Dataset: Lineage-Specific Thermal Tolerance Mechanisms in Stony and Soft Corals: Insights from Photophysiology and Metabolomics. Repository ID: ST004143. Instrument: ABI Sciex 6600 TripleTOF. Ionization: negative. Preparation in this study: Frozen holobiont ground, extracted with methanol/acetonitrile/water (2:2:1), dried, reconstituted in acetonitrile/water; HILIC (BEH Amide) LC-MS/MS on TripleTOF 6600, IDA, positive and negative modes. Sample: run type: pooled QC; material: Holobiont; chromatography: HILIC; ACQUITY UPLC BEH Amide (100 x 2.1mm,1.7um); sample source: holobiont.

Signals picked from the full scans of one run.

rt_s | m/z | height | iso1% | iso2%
183 | 196.062 | 2.9e6 | - | -
183 | 415.282 | 1.7e6 | - | -
183 | 87.973 | 1.7e6 | - | -
183 | 944.013 | 9.2e5 | - | -
183 | 498.991 | 8.0e5 | - | -
183 | 154.051 | 7.5e5 | - | -
183 | 139.040 | 7.5e5 | - | -
183 | 123.949 | 5.8e5 | - | -
184 | 492.346 | 1.1e7 | 27 | -
184 | 153.032 | 3.0e6 | - | -
184 | 246.955 | 2.4e6 | - | -
184 | 248.952 | 1.5e6 | - | -
184 | 100.004 | 2.3e6 | - | -
184 | 130.051 | 1.7e6 | - | -
184 | 838.007 | 1.2e6 | - | -
184 | 283.040 | 1.1e6 | - | -
184 | 695.334 | 7.9e5 | - | -
184 | 355.984 | 7.2e5 | - | -
185 | 167.046 | 1.4e7 | 8 | -
185 | 478.331 | 8.7e6 | 25 | -
185 | 112.999 | 8.1e6 | - | -
185 | 251.079 | 5.4e6 | 12 | -
185 | 483.310 | 1.0e6 | - | -
185 | 225.052 | 7.0e5 | - | -
186 | 551.244 | 4.9e6 | 31 | -
186 | 331.115 | 4.2e6 | - | -
186 | 178.018 | 1.2e6 | - | -
186 | 181.026 | 8.6e5 | - | -
186 | 253.047 | 7.6e5 | - | -
186 | 162.839 | 6.9e5 | - | -
186 | 253.029 | 4.0e6 | - | -
186 | 132.868 | 2.9e6 | - | -
186 | 128.010 | 2.7e6 | - | -
186 | 134.865 | 2.0e6 | - | -
186 | 558.238 | 1.8e6 | - | -
186 | 115.040 | 1.6e6 | - | -
186 | 560.234 | 1.4e6 | - | -
186 | 522.275 | 9.8e5 | - | -
186 | 574.215 | 8.2e5 | - | -
187 | 131.035 | 1.4e7 | - | -
187 | 75.009 | 9.6e6 | - | -
187 | 101.024 | 7.5e6 | - | -
187 | 474.344 | 6.5e6 | 26 | -
187 | 346.024 | 4.8e6 | - | -
187 | 524.336 | 4.5e6 | 29 | 39
187 | 88.004 | 3.7e6 | - | -
187 | 145.014 | 2.5e6 | - | -
187 | 602.302 | 2.1e6 | - | -
187 | 127.015 | 1.7e6 | - | -
187 | 198.954 | 1.0e6 | - | -
187 | 945.012 | 8.3e5 | - | -
187 | 142.051 | 7.5e5 | - | -
187 | 92.928 | 9.9e6 | - | -
187 | 180.016 | 9.5e6 | - | -
187 | 232.971 | 9.0e6 | 14 | 41
187 | 450.299 | 7.6e6 | 21 | -
187 | 500.279 | 5.3e6 | - | -
187 | 552.310 | 2.8e6 | 28 | -
187 | 252.063 | 2.6e6 | - | -
187 | 161.036 | 2.4e6 | - | -
187 | 179.032 | 2.1e6 | - | -
187 | 162.031 | 1.6e6 | - | -
187 | 361.125 | 9.2e5 | - | -
187 | 158.939 | 7.8e5 | - | -
187 | 157.087 | 7.3e5 | - | -
188 | 91.030 | 1.1e7 | - | -
188 | 131.890 | 8.6e6 | - | -
188 | 139.897 | 1.4e6 | - | -
188 | 112.923 | 1.2e6 | - | -
188 | 256.023 | 8.8e5 | - | -
188 | 542.240 | 7.6e5 | - | -
188 | 111.031 | 6.5e5 | - | -
188 | 156.931 | 6.1e5 | - | -
189 | 112.015 | 3.7e6 | - | -
189 | 159.906 | 3.5e6 | - | -
189 | 182.930 | 3.3e6 | - | -
189 | 176.981 | 2.5e6 | - | -
189 | 178.927 | 2.3e6 | - | -
189 | 168.914 | 1.6e6 | - | -
189 | 180.925 | 1.6e6 | - | -
189 | 170.911 | 1.2e6 | - | -
189 | 178.978 | 1.2e6 | - | -
189 | 238.012 | 1.2e6 | - | -
189 | 436.284 | 1.2e6 | - | -
189 | 123.902 | 9.6e5 | - | -
189 | 161.842 | 8.7e5 | - | -
189 | 138.031 | 8.3e5 | - | -
189 | 209.082 | 8.0e5 | - | -
189 | 183.042 | 7.3e5 | - | -
189 | 183.068 | 7.3e5 | - | -
189 | 167.837 | 7.0e5 | - | -
189 | 171.832 | 6.9e5 | - | -
189 | 188.047 | 5.9e5 | - | -
189 | 89.015 | 7.6e6 | 7 | -
189 | 116.025 | 6.9e6 | - | -
189 | 152.937 | 2.2e6 | - | -
189 | 169.834 | 9.8e5 | - | -
189 | 246.990 | 8.4e5 | - | -
189 | 248.987 | 8.2e5 | - | -
189 | 159.020 | 7.5e5 | - | -
189 | 103.040 | 7.3e5 | - | -
189 | 136.023 | 7.2e5 | - | -
189 | 166.041 | 7.0e5 | - | -
189 | 74.004 | 6.9e5 | - | -
189 | 86.001 | 6.5e5 | - | -
189 | 141.895 | 6.0e5 | - | -
190 | 279.970 | 2.9e6 | - | -
190 | 226.972 | 2.0e6 | - | -
190 | 256.945 | 1.6e6 | - | -
190 | 136.976 | 1.6e6 | - | -
190 | 655.519 | 1.1e6 | - | -
190 | 110.961 | 1.0e6 | - | -
190 | 228.969 | 7.8e5 | - | -
191 | 412.986 | 4.3e6 | 28 | -
191 | 192.959 | 2.0e6 | - | -
191 | 94.030 | 1.6e6 | - | -
191 | 153.067 | 1.6e6 | - | -
191 | 268.929 | 1.2e6 | - | -
191 | 508.378 | 1.1e6 | - | -
191 | 641.503 | 7.3e6 | 40 | 12
191 | 544.354 | 4.5e6 | 28 | -
191 | 276.995 | 4.1e6 | 22 | 17
191 | 216.987 | 2.7e6 | - | -
191 | 434.967 | 2.4e6 | 26 | -
191 | 292.973 | 1.7e6 | - | -
191 | 450.945 | 1.4e6 | - | -
191 | 428.964 | 1.4e6 | - | -
191 | 155.866 | 1.2e6 | - | -
191 | 196.002 | 7.9e5 | - | -
192 | 551.384 | 4.8e6 | 27 | -
192 | 153.869 | 1.8e6 | - | -
192 | 506.362 | 9.5e5 | - | -
192 | 117.046 | 8.1e5 | - | -
192 | 98.976 | 8.0e5 | - | -
192 | 476.352 | 6.7e5 | - | -
192 | 480.311 | 6.4e5 | - | -
193 | 580.399 | 1.1e6 | - | -
193 | 627.488 | 1.1e6 | - | -
193 | 156.057 | 9.8e5 | - | -
193 | 480.346 | 4.8e6 | 24 | -
193 | 500.279 | 4.4e6 | 27 | -
193 | 554.383 | 3.0e6 | 30 | -
193 | 117.021 | 2.0e6 | - | -
193 | 107.036 | 2.0e6 | - | -
193 | 155.911 | 1.9e6 | - | -
193 | 122.000 | 1.7e6 | - | -
193 | 133.052 | 1.6e6 | - | -
193 | 132.900 | 1.1e6 | - | -
193 | 132.057 | 9.8e5 | - | -
193 | 530.339 | 8.3e5 | - | -
194 | 91.030 | 1.4e7 | - | -
194 | 212.057 | 1.3e7 | - | -
194 | 166.015 | 1.2e7 | - | -
194 | 99.020 | 1.2e7 | 4 | -
194 | 167.035 | 1.2e7 | - | -
194 | 191.046 | 1.0e7 | - | -
194 | 294.073 | 8.6e6 | 15 | -
194 | 120.009 | 8.2e6 | - | -
194 | 177.031 | 7.2e6 | - | -
194 | 116.025 | 7.2e6 | - | -
194 | 166.051 | 6.4e6 | - | -
194 | 240.088 | 6.3e6 | - | -
194 | 464.315 | 5.9e6 | - | -
194 | 223.073 | 5.6e6 | - | -
194 | 235.073 | 5.6e6 | - | -
194 | 237.088 | 5.6e6 | - | -
194 | 238.036 | 5.5e6 | - | -
194 | 159.030 | 5.2e6 | - | -
194 | 284.078 | 4.3e6 | - | -
194 | 205.000 | 3.9e6 | - | -
194 | 213.077 | 3.6e6 | - | -
194 | 194.046 | 3.6e6 | - | -
194 | 192.030 | 3.6e6 | - | -
194 | 189.067 | 3.3e6 | - | -
194 | 177.067 | 3.1e6 | - | -
194 | 105.046 | 3.0e6 | - | -
194 | 151.999 | 3.0e6 | - | -
194 | 234.077 | 2.9e6 | - | -
194 | 275.202 | 2.8e6 | - | -
194 | 299.034 | 2.8e6 | - | -
194 | 128.968 | 2.7e6 | - | -
194 | 237.052 | 2.5e6 | - | -
194 | 238.072 | 2.4e6 | - | -
194 | 165.031 | 2.4e6 | - | -
194 | 163.051 | 2.4e6 | - | -
194 | 156.067 | 2.4e6 | - | -
194 | 195.041 | 2.3e6 | - | -
194 | 165.067 | 2.3e6 | - | -
194 | 233.057 | 2.2e6 | - | -
194 | 367.115 | 2.2e6 | - | -
194 | 255.233 | 2.1e6 | - | -
194 | 183.031 | 2.0e6 | - | -
194 | 255.062 | 2.0e6 | - | -
194 | 249.028 | 2.0e6 | - | -
194 | 198.041 | 1.9e6 | - | -
194 | 510.173 | 1.8e6 | - | -
194 | 186.041 | 1.8e6 | - | -
194 | 157.908 | 1.7e6 | - | -
194 | 182.047 | 1.7e6 | - | -
194 | 279.233 | 1.6e6 | - | -
194 | 154.051 | 1.6e6 | - | -
194 | 283.264 | 1.5e6 | - | -
194 | 221.057 | 1.4e6 | - | -
194 | 210.041 | 1.4e6 | - | -
194 | 220.062 | 1.3e6 | - | -
194 | 222.018 | 1.3e6 | - | -
194 | 138.020 | 1.2e6 | - | -
194 | 136.052 | 1.2e6 | - | -
194 | 281.249 | 1.2e6 | - | -
194 | 199.062 | 1.2e6 | - | -
194 | 168.031 | 1.1e6 | - | -
194 | 215.002 | 1.1e6 | - | -
194 | 149.036 | 1.1e6 | - | -
194 | 110.000 | 1.1e6 | - | -
194 | 170.011 | 1.0e6 | - | -
194 | 206.046 | 1.0e6 | - | -
194 | 317.078 | 9.9e5 | - | -
194 | 265.083 | 9.8e5 | - | -
194 | 205.062 | 9.4e5 | - | -
194 | 161.995 | 9.4e5 | - | -
194 | 184.025 | 9.1e5 | - | -
194 | 269.078 | 9.1e5 | - | -
194 | 208.000 | 8.7e5 | - | -
194 | 89.024 | 8.6e5 | - | -
194 | 205.025 | 7.4e5 | - | -
194 | 173.036 | 7.0e5 | - | -
194 | 188.022 | 6.8e5 | - | -
194 | 169.016 | 6.8e5 | - | -
194 | 184.052 | 6.7e5 | - | -
194 | 207.042 | 6.7e5 | - | -
194 | 160.052 | 6.5e5 | - | -
194 | 137.995 | 6.4e5 | - | -
194 | 182.930 | 6.3e5 | - | -
194 | 86.001 | 6.1e5 | - | -
194 | 222.078 | 6.1e5 | - | -
195 | 71.014 | 1.2e7 | 5 | -
195 | 126.971 | 7.2e6 | - | -
195 | 213.025 | 1.6e6 | - | -
195 | 229.003 | 1.2e6 | - | -
195 | 123.020 | 7.6e5 | - | -
195 | 939.512 | 6.8e5 | - | -
195 | 139.051 | 6.1e5 | - | -
195 | 448.320 | 6.0e6 | 25 | -
195 | 540.368 | 2.5e6 | - | -
195 | 158.036 | 8.0e5 | - | -
196 | 478.294 | 3.2e6 | 26 | -
196 | 322.105 | 9.6e5 | - | -
196 | 276.063 | 7.6e5 | - | -
197 | 119.036 | 1.9e6 | - | -
197 | 342.069 | 1.1e6 | - | -
197 | 91.030 | 1.3e7 | - | -
197 | 79.030 | 8.1e6 | - | -
197 | 160.025 | 4.1e6 | - | -
197 | 120.057 | 2.6e6 | - | -
197 | 115.051 | 2.3e6 | - | -
197 | 116.035 | 8.5e5 | - | -
198 | 93.009 | 6.7e6 | - | -
198 | 87.020 | 5.2e6 | - | -
198 | 122.036 | 2.2e6 | - | -
198 | 134.036 | 2.1e6 | - | -
198 | 452.279 | 1.0e6 | - | -
199 | 99.020 | 1.2e7 | - | -
199 | 240.028 | 8.6e6 | - | -
199 | 110.036 | 5.3e6 | - | -
199 | 671.514 | 1.8e6 | 40 | -
199 | 211.995 | 7.3e5 | - | -
199 | 173.047 | 7.2e5 | - | -
199 | 143.071 | 7.2e5 | - | -
199 | 108.020 | 4.9e6 | - | -
199 | 425.375 | 3.3e6 | 27 | -
199 | 174.044 | 2.3e6 | - | -
199 | 452.315 | 2.3e6 | - | -
199 | 177.041 | 1.9e6 | - | -
199 | 121.041 | 7.7e5 | - | -
199 | 86.001 | 7.5e5 | - | -
200 | 93.029 | 1.6e6 | - | -
200 | 164.047 | 7.1e5 | - | -
201 | 657.498 | 3.1e6 | 39 | -
201 | 195.067 | 1.7e6 | - | -
201 | 411.359 | 1.7e6 | - | -
201 | 308.089 | 1.5e6 | - | -
201 | 124.999 | 8.0e5 | - | -
201 | 146.036 | 6.0e5 | - | -
201 | 118.965 | 1.1e6 | - | -
201 | 438.299 | 8.5e5 | - | -
201 | 643.483 | 6.2e5 | - | -
202 | 653.376 | 7.6e5 | - | -
202 | 94.005 | 6.1e5 | - | -
203 | 397.344 | 4.3e6 | 22 | -
203 | 264.055 | 9.3e5 | - | -
204 | 129.019 | 3.5e6 | - | -
204 | 301.042 | 8.9e5 | - | -
204 | 267.047 | 6.7e5 | - | -
204 | 258.955 | 6.0e5 | - | -
205 | 91.030 | 1.2e7 | 7 | -
205 | 242.025 | 2.9e6 | - | -
205 | 241.032 | 8.0e5 | - | -
205 | 107.044 | 7.4e5 | - | -
205 | 907.571 | 9.9e5 | 67 | -
206 | 86.001 | 7.4e5 | - | -
207 | 113.036 | 2.3e6 | - | -
207 | 309.102 | 2.0e6 | - | -
207 | 879.539 | 7.5e5 | - | -
207 | 450.336 | 2.9e6 | - | -
208 | 230.024 | 6.7e5 | - | -
209 | 256.023 | 4.6e6 | 8 | 32
209 | 95.025 | 2.4e6 | - | -
209 | 514.245 | 1.1e6 | 35 | -
209 | 112.004 | 8.6e5 | - | -
209 | 274.093 | 1.0e6 | - | -
209 | 226.083 | 9.0e5 | - | -
210 | 231.088 | 3.7e6 | 9 | -
210 | 263.114 | 1.7e6 | - | -
210 | 259.013 | 1.2e6 | - | -
210 | 152.035 | 7.2e5 | - | -
211 | 91.030 | 1.2e7 | - | -
211 | 190.036 | 4.1e6 | - | -
211 | 236.068 | 3.4e6 | 11 | -
211 | 89.015 | 4.7e6 | - | -
211 | 538.204 | 6.9e5 | - | -
211 | 148.052 | 6.4e5 | - | -
212 | 94.981 | 2.7e6 | - | -
212 | 653.376 | 1.3e6 | 31 | -
212 | 314.065 | 1.2e6 | - | -
213 | 245.078 | 2.2e6 | - | -
213 | 130.889 | 1.8e6 | - | -
213 | 91.030 | 1.2e7 | - | -
213 | 106.041 | 1.0e7 | - | -
213 | 673.345 | 3.4e6 | 34 | 20
213 | 332.993 | 1.7e6 | - | -
213 | 397.135 | 1.2e6 | - | -
213 | 212.948 | 9.0e5 | - | -
213 | 733.366 | 5.9e5 | - | -
214 | 122.025 | 1.3e7 | 7 | -
214 | 94.981 | 6.6e6 | - | -
214 | 89.015 | 3.9e6 | - | -
214 | 236.991 | 3.6e6 | 15 | 14
214 | 79.957 | 1.8e6 | - | -
214 | 136.991 | 1.2e6 | - | -
214 | 252.970 | 1.1e6 | - | -
214 | 156.001 | 8.2e5 | - | -
215 | 160.842 | 2.4e6 | - | -
215 | 162.839 | 2.2e6 | - | -
215 | 249.029 | 1.2e6 | - | -
215 | 164.836 | 8.3e5 | - | -
215 | 469.402 | 7.7e5 | - | -
215 | 86.001 | 6.6e5 | - | -
216 | 99.020 | 1.2e7 | - | -
216 | 82.041 | 5.8e6 | - | -
216 | 108.020 | 4.6e6 | - | -
216 | 276.109 | 8.3e5 | - | -
217 | 168.034 | 1.9e6 | - | -
217 | 398.234 | 6.6e5 | - | -
217 | 110.036 | 5.1e6 | - | -
217 | 325.108 | 4.3e6 | 10 | -
217 | 455.386 | 2.9e6 | 28 | -
217 | 671.329 | 1.8e6 | 39 | -
217 | 415.146 | 1.2e6 | - | -
217 | 524.189 | 8.4e5 | - | -
218 | 564.368 | 5.8e6 | 31 | -
218 | 449.304 | 1.3e6 | - | -
218 | 333.073 | 1.1e6 | - | -
218 | 465.370 | 8.9e5 | - | -
218 | 151.026 | 8.2e5 | - | -
218 | 298.079 | 6.1e5 | - | -
219 | 241.119 | 1.8e6 | - | -
219 | 91.030 | 1.2e7 | - | -
219 | 98.036 | 9.8e5 | - | -
220 | 109.041 | 2.6e6 | - | -
220 | 120.009 | 2.1e6 | - | -
220 | 439.354 | 1.5e6 | 31 | -
220 | 550.352 | 1.3e6 | - | -
220 | 166.051 | 1.3e6 | - | -
220 | 138.056 | 6.6e5 | - | -
221 | 427.354 | 9.2e6 | 28 | -
221 | 216.982 | 8.7e5 | - | -
221 | 260.078 | 1.6e6 | - | -
221 | 536.336 | 1.2e6 | - | -
221 | 230.997 | 1.1e6 | - | -
222 | 191.056 | 1.7e6 | - | -
223 | 242.067 | 1.6e6 | - | -
223 | 213.077 | 1.0e6 | - | -
223 | 240.136 | 9.3e5 | - | -
223 | 250.120 | 9.3e5 | - | -
223 | 210.053 | 7.1e5 | - | -
224 | 240.088 | 1.8e6 | - | -
224 | 308.089 | 1.7e6 | - | -
224 | 191.046 | 1.4e6 | - | -
224 | 177.031 | 1.3e6 | - | -
224 | 223.073 | 1.0e6 | - | -
224 | 294.073 | 8.5e5 | - | -
224 | 204.078 | 6.0e5 | - | -
225 | 267.074 | 3.3e6 | - | -
225 | 125.036 | 8.0e5 | - | -
225 | 229.131 | 7.3e5 | - | -
225 | 399.323 | 4.9e6 | 26 | -
225 | 86.001 | 6.2e5 | - | -
226 | 196.029 | 1.3e6 | - | -
227 | 292.104 | 1.4e6 | - | -
227 | 231.062 | 6.7e5 | - | -
